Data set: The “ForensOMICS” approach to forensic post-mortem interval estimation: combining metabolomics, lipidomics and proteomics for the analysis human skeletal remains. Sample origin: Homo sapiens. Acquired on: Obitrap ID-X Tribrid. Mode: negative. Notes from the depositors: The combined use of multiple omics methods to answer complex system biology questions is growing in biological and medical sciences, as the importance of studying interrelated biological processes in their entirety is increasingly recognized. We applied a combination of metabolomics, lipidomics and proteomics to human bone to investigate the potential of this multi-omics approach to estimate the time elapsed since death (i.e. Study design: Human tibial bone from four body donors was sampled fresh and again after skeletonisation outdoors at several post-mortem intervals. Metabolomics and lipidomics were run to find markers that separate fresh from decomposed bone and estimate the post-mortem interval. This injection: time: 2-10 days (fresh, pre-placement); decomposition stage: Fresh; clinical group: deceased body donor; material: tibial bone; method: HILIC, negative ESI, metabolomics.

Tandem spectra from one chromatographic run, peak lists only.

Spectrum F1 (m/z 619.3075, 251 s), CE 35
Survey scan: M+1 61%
158.975,100;
100.933,82;
115.920,45;
114.100,30;
491.509,28;
313.745,26;
549.473,26;
582.992,25;
122.112,24;
120.039,23;
86.978,22

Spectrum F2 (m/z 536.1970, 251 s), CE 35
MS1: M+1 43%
358.096,100;
490.192,81;
225.998,46;
225.192,34;
499.698,33;
91.949,33;
200.930,29;
304.279,25;
105.110,24

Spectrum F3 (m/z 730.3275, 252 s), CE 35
684.437,100;
552.338,88;
594.385,84;
462.287,74;
158.976,67;
100.934,58;
115.921,54;
156.098,20;
286.821,20;
245.264,19;
593.895,19;
346.404,19;
127.103,18;
273.331,17

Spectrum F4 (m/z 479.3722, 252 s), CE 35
479.372,100;
150.844,22;
364.356,21;
200.857,20;
325.171,20;
265.022,19;
244.127,19;
86.874,19

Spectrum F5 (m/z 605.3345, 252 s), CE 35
100.933,100;
158.975,89;
115.920,48;
372.702,16;
227.886,14;
141.029,13;
96.864,13;
550.484,13;
134.840,11

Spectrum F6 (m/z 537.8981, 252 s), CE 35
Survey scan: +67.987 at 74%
173.406,100;
147.315,47;
147.305,26;
147.296,22;
147.324,20;
129.975,16;
108.387,14;
88.686,13;
154.527,12;
167.256,12;
73.919,12;
153.700,11;
99.910,11;
103.688,11;
147.287,10

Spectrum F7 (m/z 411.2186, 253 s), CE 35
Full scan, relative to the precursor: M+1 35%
411.219,100;
116.928,51;
148.086,21;
104.934,21;
253.295,20;
218.146,17

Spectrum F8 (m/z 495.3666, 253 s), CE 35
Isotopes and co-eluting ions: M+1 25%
180.078,100;
116.953,26;
181.086,26;
203.178,24;
495.368,23;
98.937,22;
97.075,22;
305.763,22;
309.264,20;
183.859,20

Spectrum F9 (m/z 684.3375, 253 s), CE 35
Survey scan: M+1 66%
112.985,100;
506.324,82;
505.318,64;
638.415,50;
512.893,38;
104.911,37;
411.317,36;
147.038,34;
568.360,33

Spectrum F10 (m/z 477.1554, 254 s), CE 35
477.156,100;
194.943,14;
136.140,13;
176.072,12;
267.909,11

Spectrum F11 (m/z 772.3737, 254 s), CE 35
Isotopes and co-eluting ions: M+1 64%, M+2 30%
158.974,100;
594.381,72;
462.284,66;
100.933,49;
726.481,44;
115.920,27;
336.136,19;
386.081,19;
459.698,18;
546.186,18;
177.810,14;
126.074,13;
87.914,8

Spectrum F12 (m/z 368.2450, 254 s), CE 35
324.092,100;
224.076,54;
296.097,43;
266.014,18;
268.066,18;
199.045,17;
156.997,12;
87.105,9;
366.333,9;
282.288,9;
142.914,9;
183.050,9;
62.939,9

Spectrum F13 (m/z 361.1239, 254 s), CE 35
61.988,100;
357.969,8;
66.965,7;
313.951,7;
203.829,7;
121.114,7;
80.010,7

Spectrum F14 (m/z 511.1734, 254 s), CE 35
333.072,100;
465.168,64;
102.956,41;
315.061,36;
238.930,21;
306.917,19;
238.870,17;
487.300,16;
305.947,15;
228.014,14

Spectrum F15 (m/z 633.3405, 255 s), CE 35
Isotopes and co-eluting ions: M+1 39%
446.081,100;
288.318,92;
339.138,91;
418.074,83;
232.078,80;
310.136,79;
369.179,79;
225.187,79;
115.137,76;
126.021,74

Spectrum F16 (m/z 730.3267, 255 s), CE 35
684.437,100;
552.338,84;
594.386,69;
462.288,61;
100.934,44;
115.921,43;
158.976,41;
521.640,18;
704.263,16;
149.083,16;
326.187,15;
87.118,15;
319.212,14

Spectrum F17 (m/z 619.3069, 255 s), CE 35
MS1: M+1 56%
158.975,100;
100.933,64;
115.920,60;
613.633,24

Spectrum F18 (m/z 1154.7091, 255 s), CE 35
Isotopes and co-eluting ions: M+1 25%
1154.709,100;
1011.766,49;
381.881,46;
226.249,43;
685.799,41;
613.787,41;
199.084,39;
228.795,38;
143.171,34;
129.120,27;
107.089,21

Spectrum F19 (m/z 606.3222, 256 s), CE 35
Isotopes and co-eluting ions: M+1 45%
158.975,100;
100.933,64;
159.975,53;
348.188,42;
129.975,41;
480.294,40;
384.863,38;
133.105,35;
163.923,33

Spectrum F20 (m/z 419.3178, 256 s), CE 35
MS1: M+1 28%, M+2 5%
89.024,100;
357.282,38;
148.956,36;
101.992,23;
106.922,22

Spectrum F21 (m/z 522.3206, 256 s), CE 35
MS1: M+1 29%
414.459,100;
337.311,93;
409.118,90;
92.927,84;
518.743,79;
237.763,76;
80.079,70

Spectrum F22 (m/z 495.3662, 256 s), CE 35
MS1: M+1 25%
180.078,100;
104.966,41;
118.992,40;
412.964,40;
91.041,35;
399.199,35;
70.044,33

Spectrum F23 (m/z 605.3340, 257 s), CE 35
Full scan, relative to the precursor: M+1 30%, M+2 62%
158.975,100;
100.933,93;
115.920,56;
112.985,25;
558.021,18

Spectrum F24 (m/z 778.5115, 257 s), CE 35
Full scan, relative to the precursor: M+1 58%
778.511,100;
501.579,13;
661.157,13;
719.146,12;
256.139,11;
225.003,11;
194.151,11;
173.165,10;
113.063,8;
109.046,8;
122.138,6;
112.142,6;
89.897,6

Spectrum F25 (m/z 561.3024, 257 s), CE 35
112.985,100;
333.264,50;
511.945,49;
319.857,46;
330.238,45

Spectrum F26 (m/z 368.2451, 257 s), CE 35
324.091,100;
224.076,53;
296.097,40;
199.044,22;
268.066,18;
183.050,11;
354.878,10;
252.106,9;
331.276,9;
163.063,9;
266.014,9;
95.084,8

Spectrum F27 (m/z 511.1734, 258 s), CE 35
102.956,100;
333.071,94;
465.168,85;
315.062,33;
306.917,31;
238.931,30;
365.448,24;
286.834,22

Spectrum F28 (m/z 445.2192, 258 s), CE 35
112.985,100;
68.995,31;
423.089,7;
240.929,6;
126.869,5;
214.212,5;
256.982,5;
101.062,4

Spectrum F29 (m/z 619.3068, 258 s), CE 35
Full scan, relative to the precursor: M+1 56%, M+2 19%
100.933,100;
158.975,76;
115.920,48;
133.140,23;
334.253,23;
189.045,22;
351.216,20

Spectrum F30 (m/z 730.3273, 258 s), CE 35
552.338,100;
684.435,85;
462.288,80;
158.976,67;
594.384,49;
100.933,33;
115.921,27;
104.921,25;
352.829,23;
144.825,22;
483.211,22;
214.947,21;
131.104,19

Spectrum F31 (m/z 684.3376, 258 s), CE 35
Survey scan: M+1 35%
506.320,100;
112.985,94;
638.417,38;
385.008,35;
586.798,35;
510.667,34;
286.161,34;
455.407,29

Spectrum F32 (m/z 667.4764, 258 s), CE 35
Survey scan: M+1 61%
104.907,100;
237.040,95;
140.175,95;
216.819,94;
230.073,94;
229.024,94;
401.785,93;
334.074,92;
131.917,91;
248.030,91;
354.000,88

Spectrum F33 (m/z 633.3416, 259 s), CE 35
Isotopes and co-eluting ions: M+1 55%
521.303,100;
546.365,95;
475.260,93;
599.878,92;
304.362,91;
109.072,91;
504.679,91;
78.076,89

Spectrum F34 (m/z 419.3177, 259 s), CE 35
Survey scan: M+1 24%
89.024,100;
148.956,74;
375.271,38;
339.170,37;
104.938,35;
76.931,33;
324.109,30;
70.923,29

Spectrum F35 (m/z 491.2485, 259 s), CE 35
158.975,100;
100.933,92;
115.920,53;
445.352,42;
331.266,25;
83.076,11;
345.706,11;
220.223,10;
359.144,10;
98.852,10;
72.097,10;
187.809,9

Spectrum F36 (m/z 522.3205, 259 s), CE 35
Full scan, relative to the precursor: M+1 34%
347.880,100;
251.800,91;
209.943,89;
132.166,82

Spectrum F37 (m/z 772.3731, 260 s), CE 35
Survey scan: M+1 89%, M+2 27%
158.975,100;
594.380,96;
462.285,69;
100.933,60;
726.477,56;
115.920,38;
112.985,33;
239.905,26;
201.195,26;
233.027,25;
190.797,23;
115.111,21;
98.094,18;
108.851,17

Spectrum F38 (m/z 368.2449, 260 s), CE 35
324.092,100;
296.097,53;
224.076,45;
183.049,27;
268.066,23;
199.044,21;
264.033,17;
338.702,15;
274.720,13;
285.707,12;
71.878,11;
99.077,10

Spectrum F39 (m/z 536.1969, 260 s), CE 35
358.095,100;
490.191,70;
225.999,49;
469.105,37;
159.209,30;
254.239,30;
490.960,30;
298.899,29

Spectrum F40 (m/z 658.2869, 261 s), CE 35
480.295,100;
612.391,49;
375.238,16;
462.284,13;
158.975,5;
508.617,4;
408.298,4;
578.447,4;
499.416,4;
398.855,3;
303.375,3;
381.444,3;
424.791,3;
79.112,3;
170.921,3;
79.932,3

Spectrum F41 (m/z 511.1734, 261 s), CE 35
333.072,100;
102.956,89;
465.168,59;
238.930,38;
306.918,26;
447.361,22;
346.269,21;
94.006,21;
426.383,21;
94.932,18

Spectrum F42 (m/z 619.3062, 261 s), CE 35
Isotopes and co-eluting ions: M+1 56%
439.357,100;
573.349,91;
531.451,84;
330.925,79;
586.551,76;
557.298,74;
575.172,69;
158.974,69;
145.116,65;
76.919,62;
244.126,61

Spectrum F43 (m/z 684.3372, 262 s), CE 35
112.985,100;
506.319,42;
677.526,32;
245.981,27

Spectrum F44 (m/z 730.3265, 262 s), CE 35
684.435,100;
462.288,77;
552.338,60;
594.385,52;
158.976,47;
115.921,32;
406.872,21;
306.131,20;
104.846,19;
411.735,19

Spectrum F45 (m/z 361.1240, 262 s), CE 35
61.988,100;
307.066,9;
271.274,8;
149.114,8;
105.937,6;
167.113,6;
99.926,6;
207.113,6;
176.920,6

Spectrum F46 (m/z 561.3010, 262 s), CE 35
499.485,100;
112.985,99;
255.749,92;
122.881,92;
289.985,91;
555.146,91;
547.054,88;
116.985,87;
368.832,86;
121.018,78

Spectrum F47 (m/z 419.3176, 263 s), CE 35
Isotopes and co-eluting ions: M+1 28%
89.024,100;
357.283,78;
402.144,31;
327.780,27;
366.139,27;
129.063,27;
99.890,27;
64.968,27;
235.062,26;
113.848,25

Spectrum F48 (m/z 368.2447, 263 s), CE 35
324.092,100;
296.097,78;
224.076,70;
199.044,24;
268.066,19;
156.998,18;
183.050,17;
306.088,16;
180.858,16;
337.339,16;
353.214,15;
325.102,14;
121.019,14

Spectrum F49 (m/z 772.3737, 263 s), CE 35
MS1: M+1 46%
726.478,100;
594.380,85;
462.283,74;
100.933,73;
158.975,64;
115.920,55;
514.699,39;
676.410,38;
332.242,34;
229.252,34;
190.820,33;
146.139,33;
264.861,33;
144.890,31;
104.884,31;
123.138,28;
103.915,23;
107.863,20

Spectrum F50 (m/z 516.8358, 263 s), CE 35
244.887,100;
312.874,76;
380.861,45;
112.902,38;
74.891,32;
159.799,28;
319.927,27;
397.850,27

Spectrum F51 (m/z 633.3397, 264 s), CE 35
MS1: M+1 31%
173.405,100;
84.751,12;
112.773,12;
93.384,12;
98.802,11;
197.803,11;
326.339,11;
163.681,10

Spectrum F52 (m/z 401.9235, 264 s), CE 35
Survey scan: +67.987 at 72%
129.975,100;
201.243,72;
303.901,67;
197.213,66;
145.136,62

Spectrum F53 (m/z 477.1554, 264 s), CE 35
477.156,100;
207.065,33;
223.867,21;
312.951,18;
307.024,17;
458.365,16;
177.151,15;
220.218,14;
103.922,14;
142.010,14;
187.050,14

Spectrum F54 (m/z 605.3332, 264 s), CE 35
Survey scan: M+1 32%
158.975,100;
100.933,90;
115.920,77;
491.504,22;
83.882,21;
238.120,21;
101.989,20

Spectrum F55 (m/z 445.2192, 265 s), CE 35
112.985,100;
68.995,45;
104.953,11;
197.876,5;
146.122,5;
139.035,4;
310.982,4;
131.092,4;
293.068,4;
83.905,4

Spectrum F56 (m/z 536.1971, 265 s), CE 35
490.191,100;
225.998,78;
358.095,75;
478.283,61;
478.245,54;
196.166,52;
90.974,43

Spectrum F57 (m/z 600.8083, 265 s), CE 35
328.860,100;
260.872,87;
491.854,51;
113.869,50;
276.181,49;
230.870,48;
535.217,48;
242.277,46;
99.099,45

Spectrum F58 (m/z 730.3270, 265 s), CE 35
684.436,100;
552.338,63;
462.288,62;
158.976,51;
594.385,42;
100.933,26;
138.075,22;
92.034,22;
469.062,21;
246.296,19;
463.238,19;
196.806,18;
413.485,18;
374.129,17

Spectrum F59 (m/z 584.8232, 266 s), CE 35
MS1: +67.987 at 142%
448.848,100;
426.314,87;
250.225,85;
368.989,81;
244.787,80;
300.714,80;
75.100,78;
175.032,78;
199.886,77;
88.863,77;
387.229,73;
336.079,72;
115.092,64

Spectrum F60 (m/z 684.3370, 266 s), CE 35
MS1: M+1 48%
506.320,100;
112.985,97;
104.920,54;
278.124,53;
271.180,53;
197.027,50;
188.096,49;
180.012,47

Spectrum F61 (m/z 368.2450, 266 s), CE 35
324.091,100;
296.096,66;
224.076,59;
199.044,25;
156.997,21;
275.338,17;
309.709,17;
105.938,17;
200.004,15;
80.981,15;
164.891,15

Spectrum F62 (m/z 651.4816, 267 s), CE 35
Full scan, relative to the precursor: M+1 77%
174.955,100;
387.138,86;
558.449,81;
204.228,81;
619.654,79;
263.851,75;
187.224,70

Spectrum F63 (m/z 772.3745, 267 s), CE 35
726.480,100;
158.975,75;
594.379,68;
100.933,59;
462.284,54;
115.920,46;
323.243,33;
563.242,31;
496.277,31;
522.485,29;
276.219,28;
145.133,27;
450.186,27;
643.873,27;
222.283,27;
163.107,25;
196.893,24;
104.878,22

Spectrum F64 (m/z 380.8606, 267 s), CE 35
244.887,100;
176.899,96;
321.300,42;
379.333,40;
260.872,34;
136.129,33;
67.086,32

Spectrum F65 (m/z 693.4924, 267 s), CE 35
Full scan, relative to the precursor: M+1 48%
629.522,100;
647.534,72;
600.429,51;
239.271,50;
87.894,47;
213.955,46;
179.172,46

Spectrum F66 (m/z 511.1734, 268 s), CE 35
333.071,100;
102.956,80;
465.168,79;
306.918,66;
315.060,63;
238.931,34;
173.059,25;
169.866,24;
87.950,24;
277.719,24;
123.140,22;
424.471,22;
242.973,21

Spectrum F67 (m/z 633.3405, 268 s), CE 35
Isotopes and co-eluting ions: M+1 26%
433.781,100;
252.263,95;
100.867,91;
581.956,91;
604.496,89;
390.828,88;
486.879,87;
124.127,85;
99.875,80;
176.214,76

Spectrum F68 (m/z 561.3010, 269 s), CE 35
112.985,100;
383.119,46;
331.826,42;
404.957,40;
309.349,39;
424.099,39;
456.310,38;
174.082,36

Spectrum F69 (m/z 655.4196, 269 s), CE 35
655.422,100;
632.945,56;
582.393,54;
443.199,54;
647.528,54;
318.356,52;
227.192,52;
216.806,52;
193.866,50;
416.489,50;
647.460,49;
147.126,49;
214.011,49;
262.207,48;
318.378,48;
471.022,47;
344.855,46

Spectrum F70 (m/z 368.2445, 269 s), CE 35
324.092,100;
224.076,52;
296.097,52;
199.045,27;
181.033,14;
225.837,13;
206.107,13;
77.990,13;
183.051,12;
226.017,12;
68.098,11;
88.099,10

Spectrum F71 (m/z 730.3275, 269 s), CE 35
684.435,100;
462.288,89;
552.339,84;
100.934,57;
158.975,50;
594.380,40;
115.921,30;
104.903,24;
423.302,23;
728.437,21;
234.235,19

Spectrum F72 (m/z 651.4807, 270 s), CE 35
174.955,100;
296.291,79;
554.575,74;
636.198,70;
225.817,68;
404.354,67;
293.946,62;
135.098,56

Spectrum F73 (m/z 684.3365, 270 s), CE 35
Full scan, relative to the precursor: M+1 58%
506.320,100;
112.985,99;
165.166,37;
436.663,36;
256.297,35;
391.364,33;
554.016,33;
175.836,33

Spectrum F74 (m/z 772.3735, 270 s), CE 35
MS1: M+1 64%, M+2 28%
594.381,100;
726.477,71;
462.286,57;
158.974,53;
100.933,44;
115.920,32;
744.940,25;
352.740,21;
126.877,21;
203.196,21;
211.081,20;
142.980,19
